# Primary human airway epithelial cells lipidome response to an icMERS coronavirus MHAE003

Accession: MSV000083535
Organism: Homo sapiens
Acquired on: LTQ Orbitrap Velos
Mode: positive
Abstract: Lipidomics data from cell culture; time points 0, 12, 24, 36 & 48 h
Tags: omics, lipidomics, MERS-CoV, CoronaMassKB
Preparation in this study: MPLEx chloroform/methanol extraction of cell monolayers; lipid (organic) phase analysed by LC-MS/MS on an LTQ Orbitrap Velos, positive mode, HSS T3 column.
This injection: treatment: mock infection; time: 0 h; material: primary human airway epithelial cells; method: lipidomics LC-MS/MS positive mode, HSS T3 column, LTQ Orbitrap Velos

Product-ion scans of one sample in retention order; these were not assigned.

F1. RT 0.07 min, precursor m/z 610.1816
(149.045,16.1) / (167.055,5.6) / (221.084,24.8) / (225.044,2.2) / (239.095,14.3) / (281.051,10.5) / (285.010,24.9) / (299.062,21.7) / (344.976,4.6) / (355.070,100.0) / (400.985,8.0) / (415.037,8.8) / (418.995,7.4) / (489.055,2.4)

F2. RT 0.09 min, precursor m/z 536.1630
(149.045,47.5) / (167.055,18.5) / (221.084,9.2) / (223.063,9.1) / (225.043,3.8) / (239.094,5.9) / (281.051,52.7) / (299.062,100.0) / (326.966,2.8) / (341.017,8.0) / (344.976,21.5) / (359.029,15.4) / (415.036,44.4) / (503.107,2.8)

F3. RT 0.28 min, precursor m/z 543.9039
(421.442,13.4) / (445.412,9.4) / (462.550,11.4) / (468.477,13.2) / (480.928,22.8) / (481.551,34.1) / (482.287,15.2) / (498.939,29.4) / (500.421,9.5) / (525.691,50.4) / (526.445,100.0) / (527.374,72.9) / (531.893,12.8) / (539.085,16.2)

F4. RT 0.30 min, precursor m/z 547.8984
(414.398,19.3) / (449.432,29.9) / (457.229,21.1) / (463.245,24.6) / (467.421,69.1) / (484.501,20.9) / (485.360,100.0) / (488.439,36.9) / (503.521,62.0) / (504.390,41.3) / (513.523,23.4) / (529.577,46.0) / (530.601,93.5) / (531.447,49.1)

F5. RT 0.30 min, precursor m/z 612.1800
(149.045,67.6) / (221.084,55.1) / (223.080,27.2) / (239.094,42.6) / (281.051,25.5) / (285.009,93.4) / (286.010,35.3) / (287.006,81.2) / (299.061,44.0) / (301.058,39.1) / (355.070,59.0) / (356.070,43.0) / (357.067,100.0) / (402.983,27.6)

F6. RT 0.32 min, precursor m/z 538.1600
(149.045,87.9) / (150.044,15.1) / (151.041,17.7) / (167.055,25.4) / (223.064,13.0) / (281.051,53.4) / (282.051,25.0) / (283.048,56.5) / (299.062,93.6) / (300.062,43.1) / (301.059,100.0) / (346.973,35.3) / (361.026,19.1) / (417.034,74.1)

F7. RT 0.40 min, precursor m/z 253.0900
(123.149,4.1) / (138.037,22.8) / (139.076,8.0) / (139.900,6.3) / (141.118,9.3) / (153.146,14.8) / (154.099,4.5) / (193.247,8.2) / (195.100,24.2) / (197.205,7.7) / (207.266,4.8) / (211.125,7.0) / (235.299,100.0) / (237.182,5.0)

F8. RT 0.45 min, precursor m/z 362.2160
(99.092,8.3) / (232.266,77.6) / (261.028,10.7) / (281.350,32.2) / (283.276,10.8) / (299.228,87.9) / (302.304,9.2) / (303.298,12.5) / (317.302,74.7) / (318.265,13.0) / (320.283,20.6) / (327.363,13.6) / (344.297,100.0) / (345.298,74.5)

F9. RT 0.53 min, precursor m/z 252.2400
(138.134,100.0) / (138.818,8.4) / (154.118,4.9) / (161.119,2.1) / (166.208,3.5) / (180.991,20.2) / (189.190,3.0) / (193.182,3.3) / (195.233,30.4) / (210.064,3.6) / (234.288,14.8) / (235.255,16.1)

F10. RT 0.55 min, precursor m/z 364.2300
(97.091,24.2) / (152.191,13.7) / (169.094,21.0) / (251.276,16.9) / (261.085,25.6) / (301.219,27.7) / (302.336,14.4) / (304.379,20.6) / (318.704,17.9) / (319.373,18.1) / (321.258,22.3) / (323.361,12.3) / (346.271,100.0) / (347.257,36.0)

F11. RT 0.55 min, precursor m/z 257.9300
(93.122,8.6) / (172.954,15.8) / (173.178,10.7) / (192.931,8.8) / (196.107,8.5) / (214.953,14.8) / (231.067,10.2) / (239.182,8.7) / (257.933,100.0)

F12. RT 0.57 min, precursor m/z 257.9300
(98.046,8.1) / (152.054,7.0) / (172.198,6.4) / (183.968,5.6) / (199.207,11.5) / (206.945,5.9) / (213.259,18.8) / (216.134,16.7) / (217.041,9.3) / (230.115,10.0) / (239.280,53.7) / (240.233,59.9) / (241.289,100.0) / (246.073,7.0)

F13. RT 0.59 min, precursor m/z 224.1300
(79.961,8.3) / (81.113,6.0) / (87.947,8.4) / (109.954,32.9) / (111.978,8.4) / (123.999,35.2) / (125.125,29.6) / (127.099,20.1) / (147.890,7.9) / (152.174,100.0) / (160.161,7.9) / (164.187,14.6) / (167.155,42.1) / (208.127,6.8)

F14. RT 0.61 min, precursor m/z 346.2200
(183.215,10.8) / (248.732,8.9) / (283.264,91.9) / (286.170,15.6) / (287.004,32.5) / (301.203,100.0) / (304.304,11.3) / (305.104,17.3) / (310.386,10.3) / (311.298,20.6) / (319.880,8.7) / (328.242,38.3) / (329.270,77.8) / (336.778,8.4)

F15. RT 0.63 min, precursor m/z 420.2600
(112.913,13.8) / (275.281,16.8) / (290.333,22.6) / (317.171,16.6) / (332.695,13.8) / (339.285,26.0) / (348.322,15.4) / (357.411,16.6) / (360.235,15.2) / (361.087,16.9) / (375.447,30.7) / (377.067,19.0) / (402.247,58.0) / (403.353,100.0)

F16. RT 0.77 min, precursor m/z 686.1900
(149.045,31.7) / (221.084,36.6) / (225.043,32.0) / (341.017,28.2) / (343.015,30.8) / (355.070,57.8) / (356.069,29.1) / (357.067,61.0) / (359.028,78.9) / (360.029,35.7) / (361.026,85.8) / (429.088,45.3) / (430.091,34.7) / (431.087,100.0)

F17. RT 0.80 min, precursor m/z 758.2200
(149.045,46.7) / (167.055,17.1) / (221.084,30.6) / (225.043,21.3) / (239.094,22.7) / (281.051,57.8) / (299.061,100.0) / (341.018,24.9) / (344.974,10.2) / (355.070,45.8) / (359.028,72.8) / (415.036,55.4) / (429.089,38.7) / (503.109,14.0)

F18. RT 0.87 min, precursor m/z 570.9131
(367.200,21.5) / (473.174,27.5) / (481.494,31.8) / (507.669,24.6) / (509.935,24.2) / (511.379,50.9) / (527.238,36.5) / (530.109,73.5) / (535.539,26.6) / (552.640,45.7) / (553.464,100.0) / (554.356,89.7) / (561.714,34.1) / (562.713,21.1)

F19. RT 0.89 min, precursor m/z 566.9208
(289.288,9.8) / (290.265,11.1) / (350.072,13.5) / (427.472,9.8) / (446.750,13.7) / (469.259,14.2) / (503.394,10.4) / (507.368,29.6) / (521.732,18.3) / (523.170,10.5) / (526.114,63.2) / (548.370,20.7) / (549.279,100.0) / (550.145,13.6)

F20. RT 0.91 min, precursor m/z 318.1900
(99.112,17.8) / (157.161,46.6) / (183.166,21.7) / (227.179,24.0) / (255.250,62.6) / (258.149,45.3) / (259.144,17.2) / (267.237,14.2) / (277.116,36.2) / (299.345,17.0) / (300.262,72.0) / (301.146,100.0) / (302.011,17.0) / (310.895,20.5)

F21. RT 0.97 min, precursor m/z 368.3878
(206.214,10.9) / (245.299,12.0) / (254.283,6.6) / (256.320,5.8) / (281.157,15.7) / (308.380,13.4) / (309.333,39.6) / (323.390,16.0) / (327.079,67.6) / (332.287,12.8) / (346.095,15.7) / (350.386,100.0) / (351.387,26.3) / (355.673,6.6)

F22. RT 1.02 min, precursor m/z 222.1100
(68.024,2.3) / (93.994,2.6) / (97.935,3.7) / (99.070,8.1) / (124.083,12.7) / (126.995,4.8) / (134.073,16.3) / (150.172,2.9) / (167.027,3.0) / (178.185,100.0) / (178.896,25.3) / (208.910,4.4) / (209.915,2.6) / (219.780,7.4)

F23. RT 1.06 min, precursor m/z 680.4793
(582.907,39.6) / (600.684,18.9) / (606.848,18.6) / (617.597,40.5) / (619.129,21.9) / (620.330,35.9) / (622.468,36.5) / (624.799,40.3) / (628.146,23.2) / (635.142,24.1) / (637.182,22.1) / (662.122,76.6) / (663.023,100.0) / (664.081,64.6)

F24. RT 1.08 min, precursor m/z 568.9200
(471.471,35.3) / (480.194,15.6) / (487.579,16.6) / (495.393,19.3) / (507.347,29.8) / (509.132,100.0) / (510.199,20.1) / (512.440,13.5) / (525.111,29.1) / (528.318,17.7) / (533.428,22.9) / (550.452,45.3) / (551.213,72.7) / (552.211,38.9)

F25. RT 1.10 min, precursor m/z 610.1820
(149.045,14.7) / (167.055,5.9) / (221.084,26.4) / (225.043,2.5) / (239.095,17.3) / (281.051,11.2) / (285.009,28.3) / (299.062,23.1) / (344.976,4.7) / (355.070,100.0) / (400.984,8.9) / (415.037,9.9) / (418.995,8.8) / (489.052,2.1)

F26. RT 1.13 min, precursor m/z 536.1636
(149.045,48.1) / (167.055,17.7) / (221.084,9.9) / (223.063,9.7) / (225.043,4.0) / (239.094,6.9) / (281.051,52.6) / (299.061,100.0) / (326.965,2.2) / (341.017,7.3) / (344.976,20.9) / (359.028,15.3) / (415.036,47.0) / (503.107,2.9)

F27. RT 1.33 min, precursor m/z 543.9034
(404.225,20.2) / (443.689,21.6) / (446.351,14.7) / (463.458,21.0) / (480.496,24.5) / (481.367,29.5) / (483.143,30.5) / (484.245,13.5) / (499.400,15.6) / (500.183,16.3) / (501.239,12.4) / (525.216,22.3) / (526.258,100.0) / (527.219,65.3)

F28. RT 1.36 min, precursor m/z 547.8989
(425.370,27.4) / (449.523,27.4) / (455.494,25.4) / (459.192,25.7) / (466.892,25.3) / (467.765,26.6) / (485.860,34.9) / (489.097,27.1) / (503.232,24.6) / (504.267,30.2) / (512.334,37.4) / (529.486,100.0) / (530.464,66.6) / (531.447,79.1)

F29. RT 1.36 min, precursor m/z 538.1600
(149.045,74.6) / (151.042,16.9) / (167.055,28.0) / (223.065,10.9) / (281.051,53.1) / (282.051,16.6) / (283.048,51.9) / (299.062,78.0) / (300.062,40.1) / (301.059,100.0) / (344.975,11.9) / (346.974,24.7) / (361.026,19.5) / (417.035,80.2)

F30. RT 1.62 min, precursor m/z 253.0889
(155.127,3.2) / (165.203,2.8) / (181.234,19.6) / (189.171,3.8) / (195.193,15.2) / (197.235,5.7) / (210.232,3.4) / (211.269,4.3) / (235.242,100.0) / (237.291,2.1)

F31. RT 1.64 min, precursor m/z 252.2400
(113.140,9.3) / (153.166,100.0) / (153.988,6.6) / (164.148,3.2) / (166.150,8.0) / (171.124,3.5) / (181.175,16.0) / (195.248,44.0) / (197.140,2.4) / (208.195,2.7) / (210.222,10.4) / (211.251,20.3) / (225.134,2.7) / (241.881,2.7)

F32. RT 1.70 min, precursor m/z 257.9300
(131.996,10.4) / (153.042,7.3) / (158.197,10.1) / (165.139,11.5) / (173.216,40.1) / (174.117,18.3) / (182.907,6.3) / (197.094,52.9) / (199.163,18.4) / (213.251,100.0) / (216.145,30.5) / (217.159,23.8) / (222.208,15.6) / (235.155,9.1)

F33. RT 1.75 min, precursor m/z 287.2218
(97.005,4.1) / (124.999,3.5) / (128.954,5.2) / (160.976,7.4) / (177.067,100.0) / (178.070,3.0) / (185.117,8.0) / (203.128,7.5) / (224.966,6.8) / (269.153,2.2)

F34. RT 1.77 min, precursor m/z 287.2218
(177.196,9.8) / (185.189,14.7) / (198.112,2.4) / (227.181,28.4) / (242.225,3.8) / (243.266,3.1) / (245.224,100.0) / (246.170,5.1) / (251.282,2.3) / (259.208,5.6) / (269.244,33.1) / (270.291,8.0)

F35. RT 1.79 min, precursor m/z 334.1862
(97.124,17.1) / (111.119,16.5) / (113.103,16.2) / (115.157,19.1) / (149.161,12.0) / (169.177,16.0) / (204.196,31.4) / (262.229,11.1) / (265.127,12.0) / (271.334,24.8) / (275.222,23.1) / (289.284,82.1) / (316.363,100.0) / (317.308,46.3)

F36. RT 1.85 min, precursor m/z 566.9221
(435.144,14.5) / (504.242,18.7) / (507.335,28.7) / (508.300,12.7) / (521.677,14.3) / (523.296,10.4) / (525.292,15.8) / (526.178,80.6) / (531.072,14.2) / (532.158,11.5) / (535.702,11.5) / (548.462,44.8) / (549.368,100.0) / (550.403,11.0)

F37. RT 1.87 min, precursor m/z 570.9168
(385.226,17.9) / (486.131,25.0) / (489.453,18.5) / (496.799,25.7) / (507.681,23.7) / (511.083,57.8) / (513.311,26.8) / (514.264,20.2) / (527.321,40.4) / (530.166,39.1) / (548.905,17.7) / (552.576,62.9) / (553.314,100.0) / (554.333,35.1)

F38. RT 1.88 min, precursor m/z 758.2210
(149.045,59.7) / (167.055,22.2) / (221.084,41.0) / (225.043,29.7) / (239.095,21.4) / (281.051,49.7) / (285.010,12.5) / (299.061,100.0) / (341.017,30.4) / (344.977,20.4) / (355.070,41.0) / (359.028,74.4) / (415.036,58.9) / (429.086,15.6)

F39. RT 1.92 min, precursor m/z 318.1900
(99.131,15.4) / (125.053,19.9) / (126.983,8.3) / (147.849,6.7) / (157.201,16.7) / (169.078,11.5) / (180.002,6.7) / (181.194,13.0) / (258.235,30.5) / (260.243,8.3) / (274.232,20.9) / (277.325,6.1) / (301.331,100.0) / (304.913,10.7)

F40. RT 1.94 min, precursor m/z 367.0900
(164.947,5.9) / (177.200,9.9) / (269.245,11.7) / (279.311,8.8) / (293.146,10.7) / (295.229,7.4) / (307.190,15.0) / (308.108,5.4) / (309.276,46.9) / (323.206,10.6) / (325.221,8.4) / (340.178,20.2) / (349.319,100.0) / (350.125,22.2)

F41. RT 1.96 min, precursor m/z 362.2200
(232.295,38.3) / (251.123,23.0) / (285.350,23.6) / (299.326,88.2) / (302.254,31.2) / (304.060,32.5) / (316.739,39.5) / (318.234,16.9) / (320.852,28.2) / (327.355,35.9) / (335.269,24.6) / (344.345,48.5) / (345.206,100.0) / (346.283,17.6)

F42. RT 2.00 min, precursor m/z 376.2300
(197.767,9.3) / (227.262,13.3) / (255.194,11.3) / (262.130,18.5) / (279.060,13.3) / (302.378,12.4) / (316.351,11.7) / (317.333,11.3) / (331.374,89.7) / (332.215,39.5) / (335.305,11.6) / (359.321,100.0) / (360.235,10.1) / (362.128,17.0)

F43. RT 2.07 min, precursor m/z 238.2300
(122.955,9.9) / (139.910,13.8) / (141.154,23.5) / (151.186,14.2) / (166.855,46.0) / (177.946,33.5) / (178.836,25.7) / (192.143,9.6) / (196.172,24.3) / (197.129,100.0) / (198.106,26.9) / (211.257,16.8) / (221.225,47.7) / (222.089,17.0)

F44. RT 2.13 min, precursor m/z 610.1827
(149.045,14.7) / (167.055,5.6) / (221.084,24.2) / (225.043,2.4) / (239.094,15.6) / (281.051,12.1) / (285.009,28.1) / (299.061,22.2) / (344.976,5.4) / (355.069,100.0) / (400.985,9.3) / (415.036,10.0) / (418.995,8.4) / (489.055,3.0)

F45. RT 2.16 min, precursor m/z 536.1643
(149.045,46.9) / (167.055,18.3) / (221.084,10.0) / (223.063,9.2) / (225.043,3.4) / (239.094,6.1) / (281.051,51.5) / (299.061,100.0) / (326.964,2.4) / (341.017,6.6) / (344.976,20.7) / (359.028,15.8) / (415.036,44.6) / (503.107,2.8)

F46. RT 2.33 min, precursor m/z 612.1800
(149.045,23.5) / (167.055,11.0) / (221.084,29.2) / (223.080,11.2) / (239.095,15.7) / (285.009,27.4) / (287.006,21.7) / (299.061,20.0) / (301.059,14.7) / (355.069,60.8) / (356.070,35.5) / (357.067,100.0) / (417.034,12.1) / (420.992,10.9)

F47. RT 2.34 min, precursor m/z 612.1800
(221.224,3.8) / (222.163,2.1) / (281.158,2.5) / (283.194,5.5) / (355.172,50.1) / (356.178,35.1) / (357.165,100.0) / (372.233,2.4) / (373.235,6.1) / (491.279,2.6) / (549.257,3.1) / (579.214,6.8) / (594.086,6.6) / (595.236,4.8)

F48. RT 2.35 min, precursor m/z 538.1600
(149.045,75.8) / (151.041,18.9) / (167.055,24.9) / (281.051,42.5) / (282.051,21.0) / (283.048,56.1) / (299.061,80.1) / (300.062,39.6) / (301.059,100.0) / (344.975,12.9) / (346.973,28.2) / (361.025,17.8) / (416.038,11.9) / (417.034,76.7)

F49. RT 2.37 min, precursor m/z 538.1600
(281.247,6.8) / (282.212,4.1) / (283.185,8.7) / (504.548,3.1) / (505.294,37.4) / (520.611,11.5) / (521.362,100.0)

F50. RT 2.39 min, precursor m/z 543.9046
(343.816,27.0) / (446.482,17.7) / (463.378,20.8) / (480.426,14.5) / (481.323,13.8) / (486.300,29.3) / (499.076,29.5) / (500.026,39.4) / (508.505,16.2) / (509.486,15.4) / (523.062,15.9) / (525.540,100.0) / (526.374,38.5) / (527.253,68.0)

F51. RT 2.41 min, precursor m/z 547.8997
(396.434,23.4) / (467.506,39.9) / (484.517,24.8) / (485.512,27.3) / (487.415,31.6) / (488.368,33.2) / (499.396,24.0) / (503.429,46.8) / (505.051,22.8) / (506.309,27.1) / (529.499,59.9) / (530.361,100.0) / (531.500,40.5) / (540.474,31.3)

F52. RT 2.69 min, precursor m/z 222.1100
(122.070,5.8) / (148.180,3.8) / (150.170,11.3) / (160.120,4.0) / (164.103,5.0) / (165.192,13.4) / (176.229,16.3) / (178.183,45.2) / (179.119,3.4) / (180.153,22.9) / (186.229,12.3) / (187.046,4.9) / (194.216,42.0) / (204.223,100.0)

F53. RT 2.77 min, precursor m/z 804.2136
(577.279,2.1) / (618.904,3.0) / (619.779,27.9) / (621.562,3.2) / (740.762,2.1) / (760.700,2.4) / (769.434,100.0) / (770.234,3.7) / (772.507,2.6) / (785.689,4.3) / (786.753,18.8) / (787.565,58.2) / (788.338,2.7)

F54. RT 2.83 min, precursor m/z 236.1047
(97.089,15.1) / (112.076,0.6) / (114.092,0.6) / (150.032,1.6) / (154.123,3.6) / (177.055,1.4) / (178.063,23.4) / (190.063,0.8) / (218.079,0.6) / (218.096,0.6) / (218.117,0.7) / (219.102,26.2) / (236.105,100.0)

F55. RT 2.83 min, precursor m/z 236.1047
(154.183,10.3) / (178.217,3.0) / (194.235,2.1) / (219.196,100.0) / (219.853,14.0)

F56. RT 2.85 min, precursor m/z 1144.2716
(321.067,2.4) / (385.304,4.9) / (577.534,12.8) / (669.794,3.5) / (769.434,16.6) / (906.531,3.2) / (939.368,2.6) / (961.501,27.5) / (1008.668,3.0) / (1062.364,2.7) / (1109.584,100.0) / (1115.165,2.6) / (1126.855,15.7) / (1127.614,41.3)

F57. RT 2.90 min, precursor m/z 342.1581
(195.238,2.3) / (201.241,6.2) / (213.137,22.9) / (256.256,2.9) / (279.295,5.5) / (281.283,20.0) / (285.342,2.6) / (297.346,19.0) / (306.381,2.5) / (307.275,5.8) / (310.277,4.4) / (325.307,100.0) / (326.184,5.3) / (333.860,2.9)

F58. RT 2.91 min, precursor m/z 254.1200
(174.113,4.3) / (179.095,4.5) / (181.130,8.8) / (182.215,3.2) / (191.242,5.4) / (194.239,3.6) / (196.205,95.7) / (197.166,5.1) / (198.170,4.1) / (207.254,5.0) / (210.226,4.6) / (218.171,10.0) / (236.262,100.0) / (237.228,19.0)

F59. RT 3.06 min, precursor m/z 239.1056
(96.967,2.0) / (133.114,100.0) / (139.178,3.9) / (151.135,12.3) / (177.159,37.0) / (178.005,3.5) / (179.205,5.8) / (195.176,11.5) / (196.050,2.1) / (203.181,3.8) / (221.183,29.3)

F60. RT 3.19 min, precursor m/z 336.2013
(101.101,11.6) / (251.251,35.0) / (254.157,59.5) / (254.864,11.4) / (276.330,20.2) / (277.302,23.6) / (278.241,15.7) / (292.208,41.0) / (301.360,16.7) / (304.264,71.2) / (306.343,11.6) / (309.341,11.6) / (318.335,100.0) / (319.299,34.8)

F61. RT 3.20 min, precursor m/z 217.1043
(98.105,99.8) / (135.169,25.8) / (138.095,31.3) / (139.126,5.0) / (141.095,8.9) / (153.180,12.0) / (155.150,40.2) / (156.111,38.4) / (157.074,17.7) / (173.145,21.5) / (174.149,7.3) / (186.241,8.1) / (189.090,16.3) / (199.212,100.0)

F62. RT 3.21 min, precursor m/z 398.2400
(211.222,5.3) / (257.292,10.9) / (267.298,4.7) / (268.301,8.3) / (293.365,5.0) / (309.349,5.3) / (315.338,10.2) / (316.290,39.6) / (317.220,5.2) / (338.322,22.3) / (354.416,6.0) / (363.428,8.6) / (366.374,6.6) / (380.344,100.0)

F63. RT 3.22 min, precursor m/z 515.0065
(104.992,37.9) / (186.995,100.0) / (268.999,53.6)

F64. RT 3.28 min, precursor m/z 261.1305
(98.085,46.8) / (105.040,57.8) / (133.083,31.3) / (170.098,39.8) / (179.218,100.0) / (180.145,24.3) / (184.155,53.3) / (197.164,36.6) / (200.982,42.8) / (205.181,83.4) / (213.143,52.5) / (229.196,23.5) / (233.186,60.7) / (244.264,37.7)

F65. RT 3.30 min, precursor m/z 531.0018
(104.992,13.5) / (128.953,8.5) / (144.985,15.5) / (186.995,24.4) / (202.969,9.3) / (203.065,15.3) / (226.987,100.0) / (268.998,28.4) / (285.068,4.7) / (300.910,7.9) / (301.912,9.8) / (325.162,5.4) / (356.931,5.6) / (399.200,4.9)

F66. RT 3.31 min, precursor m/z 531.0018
(325.296,4.2) / (339.324,2.8) / (367.138,15.0) / (383.319,3.2) / (399.376,4.6) / (433.240,2.8) / (449.200,26.9) / (457.370,5.0) / (471.726,2.7) / (473.093,37.4) / (487.100,100.0) / (513.526,5.6) / (514.448,2.8) / (523.074,2.6)

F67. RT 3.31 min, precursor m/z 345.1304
(123.078,8.2) / (137.108,10.9) / (181.179,4.0) / (183.134,3.2) / (197.125,12.3) / (199.041,7.9) / (211.148,6.0) / (213.171,39.0) / (255.218,5.0) / (263.106,3.8) / (271.203,100.0) / (285.311,7.1) / (327.238,6.8) / (328.325,8.4)

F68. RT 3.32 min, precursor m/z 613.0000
(355.209,80.8) / (356.241,45.1) / (357.159,100.0) / (358.210,49.7) / (373.156,16.2) / (531.077,14.0) / (567.557,13.9) / (569.358,26.9) / (579.285,22.0) / (580.445,13.2) / (581.366,12.3) / (595.778,21.2) / (596.433,12.4) / (604.982,12.0)

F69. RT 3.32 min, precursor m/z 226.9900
(104.992,21.9) / (109.065,14.0) / (111.953,6.5) / (123.080,46.1) / (135.080,10.5) / (144.101,16.8) / (144.985,100.0) / (149.096,14.3) / (151.072,36.2) / (169.086,44.5) / (186.912,10.5) / (191.106,16.9) / (195.099,9.7) / (209.116,15.6)

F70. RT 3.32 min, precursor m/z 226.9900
(145.125,37.9) / (153.128,6.8) / (169.176,100.0) / (171.036,2.4) / (191.939,2.6) / (209.226,33.2) / (210.059,6.2)

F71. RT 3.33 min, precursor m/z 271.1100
(123.042,13.5) / (125.021,9.1) / (128.953,62.0) / (132.987,8.2) / (137.057,17.0) / (140.144,13.9) / (189.049,10.2) / (197.078,74.2) / (211.002,5.0) / (267.870,4.4) / (271.113,100.0)

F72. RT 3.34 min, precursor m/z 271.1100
(123.135,11.8) / (125.105,19.8) / (137.132,47.8) / (138.132,8.4) / (139.136,6.3) / (181.146,11.2) / (189.102,8.0) / (197.175,100.0) / (198.169,5.9) / (211.219,9.4) / (238.987,15.2) / (241.202,5.5) / (253.257,30.2) / (254.314,8.3)

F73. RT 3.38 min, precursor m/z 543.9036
(175.187,19.0) / (393.314,18.6) / (397.188,18.4) / (402.996,18.7) / (411.321,18.5) / (412.365,18.0) / (480.656,21.9) / (499.549,84.6) / (500.403,28.1) / (509.569,46.2) / (525.589,36.7) / (526.643,29.3) / (527.275,100.0) / (535.972,24.3)

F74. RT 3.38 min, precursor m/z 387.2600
(92.043,5.0) / (123.042,9.5) / (128.953,8.3) / (152.197,5.9) / (171.149,100.0) / (181.083,25.8) / (183.062,39.1) / (193.924,5.2) / (195.099,39.3) / (255.120,62.7) / (263.722,5.1) / (313.161,18.1)

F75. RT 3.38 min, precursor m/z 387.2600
(137.071,2.1) / (171.213,100.0) / (171.900,4.2) / (181.202,3.9) / (183.232,4.5) / (195.235,11.2) / (255.295,22.1) / (313.302,8.8) / (355.379,2.1) / (369.370,7.1)

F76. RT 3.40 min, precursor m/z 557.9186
(453.279,2.3) / (513.090,2.3) / (514.216,3.3) / (523.564,10.0) / (526.083,100.0) / (527.055,2.1) / (539.370,4.3) / (540.306,8.5) / (541.585,16.6) / (544.152,5.0)

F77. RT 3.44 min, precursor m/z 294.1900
(146.879,2.6) / (150.086,2.5) / (164.062,2.5) / (178.185,2.9) / (180.166,7.1) / (202.235,4.0) / (202.993,2.9) / (216.245,3.8) / (231.211,28.9) / (244.160,5.6) / (248.256,7.1) / (276.285,100.0) / (277.342,8.6) / (286.118,3.4)

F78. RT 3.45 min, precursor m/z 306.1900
(143.029,10.1) / (150.130,18.7) / (151.128,9.8) / (177.065,35.1) / (199.178,16.4) / (226.206,10.8) / (243.210,22.9) / (244.190,9.8) / (244.976,11.3) / (246.263,27.5) / (249.233,11.6) / (262.224,13.9) / (288.230,100.0) / (289.291,20.1)

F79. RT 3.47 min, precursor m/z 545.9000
(315.974,23.7) / (358.195,27.1) / (384.906,25.8) / (400.007,26.2) / (441.108,33.4) / (483.398,27.9) / (502.146,27.3) / (511.431,41.9) / (513.446,25.9) / (515.144,77.5) / (516.075,38.9) / (527.213,83.2) / (528.205,100.0) / (536.718,32.6)

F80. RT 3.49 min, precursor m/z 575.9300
(429.293,12.6) / (470.307,11.3) / (478.328,32.5) / (514.560,16.0) / (516.316,35.6) / (530.856,32.2) / (531.920,29.6) / (541.046,14.2) / (545.338,12.0) / (553.923,26.5) / (554.963,14.7) / (557.470,29.3) / (558.302,100.0) / (559.410,40.8)

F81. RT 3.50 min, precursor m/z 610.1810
(149.045,17.0) / (167.055,6.0) / (221.084,25.3) / (225.043,2.9) / (239.094,16.1) / (281.051,11.2) / (285.009,27.9) / (299.061,22.5) / (344.976,4.6) / (355.069,100.0) / (400.984,9.6) / (415.036,10.1) / (418.995,7.2) / (489.055,2.3)

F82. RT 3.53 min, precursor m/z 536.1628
(149.045,48.7) / (167.055,18.1) / (221.084,10.0) / (223.064,10.0) / (225.044,2.8) / (239.094,6.2) / (281.051,55.0) / (299.062,100.0) / (341.017,6.3) / (344.976,19.7) / (355.069,2.5) / (359.028,15.9) / (415.036,45.1) / (503.105,2.9)

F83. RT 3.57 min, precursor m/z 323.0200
(111.048,11.7) / (165.154,6.8) / (211.114,24.9) / (222.243,9.0) / (225.126,7.9) / (237.246,6.5) / (250.201,5.3) / (261.319,7.0) / (267.172,5.1) / (280.072,5.2) / (291.936,13.9) / (295.277,11.2) / (305.291,100.0) / (306.021,12.6)

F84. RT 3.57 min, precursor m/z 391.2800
(116.961,2.4) / (124.937,14.4) / (149.023,100.0) / (156.948,3.0) / (164.929,5.5) / (167.034,11.9) / (180.903,7.2) / (199.185,2.6) / (206.976,2.5) / (288.860,18.7) / (292.098,2.4) / (307.183,5.2) / (374.024,12.0) / (377.658,2.5)

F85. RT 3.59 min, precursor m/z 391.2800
(113.131,33.0) / (149.001,100.0) / (167.057,17.0) / (167.849,2.4) / (259.838,5.8) / (261.248,21.4) / (279.223,81.8) / (280.108,3.1) / (293.294,5.0) / (301.094,5.0) / (306.351,2.6) / (329.286,4.1) / (373.180,16.3) / (374.191,18.8)

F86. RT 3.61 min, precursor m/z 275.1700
(122.088,42.0) / (135.169,100.0) / (157.099,28.6) / (159.123,38.2) / (174.955,53.0) / (187.169,60.2) / (203.023,26.1) / (205.926,44.0) / (212.214,69.2) / (217.196,99.2) / (219.240,81.9) / (243.177,57.2) / (246.929,48.7) / (258.238,97.3)

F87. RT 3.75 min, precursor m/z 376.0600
(102.091,15.0) / (103.040,3.3) / (133.086,4.0) / (140.143,5.0) / (151.073,8.8) / (153.088,10.3) / (165.089,3.8) / (189.132,3.2) / (205.081,3.8) / (257.175,3.5) / (263.141,4.3) / (323.018,100.0) / (345.166,5.2) / (346.164,3.6)

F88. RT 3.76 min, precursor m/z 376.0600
(141.103,4.7) / (219.203,4.0) / (275.245,4.1) / (318.378,5.5) / (323.283,4.9) / (331.348,6.9) / (341.110,50.1) / (343.702,3.9) / (345.337,10.2) / (346.323,6.5) / (357.360,6.4) / (358.367,49.5) / (359.217,100.0) / (359.944,6.8)

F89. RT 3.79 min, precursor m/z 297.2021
(151.073,8.7) / (165.088,22.4) / (195.099,100.0) / (213.109,2.4) / (227.125,70.3) / (265.176,3.3) / (297.203,60.5)

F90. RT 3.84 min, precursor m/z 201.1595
(74.086,84.2) / (102.064,31.5) / (111.147,14.8) / (113.119,2.3) / (123.109,17.7) / (128.124,6.9) / (139.184,4.0) / (153.181,17.9) / (165.194,2.3) / (171.202,100.0) / (173.180,20.8) / (182.087,4.0)

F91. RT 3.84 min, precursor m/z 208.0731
(132.101,28.1) / (173.211,2.1) / (180.214,100.0) / (181.101,4.9)
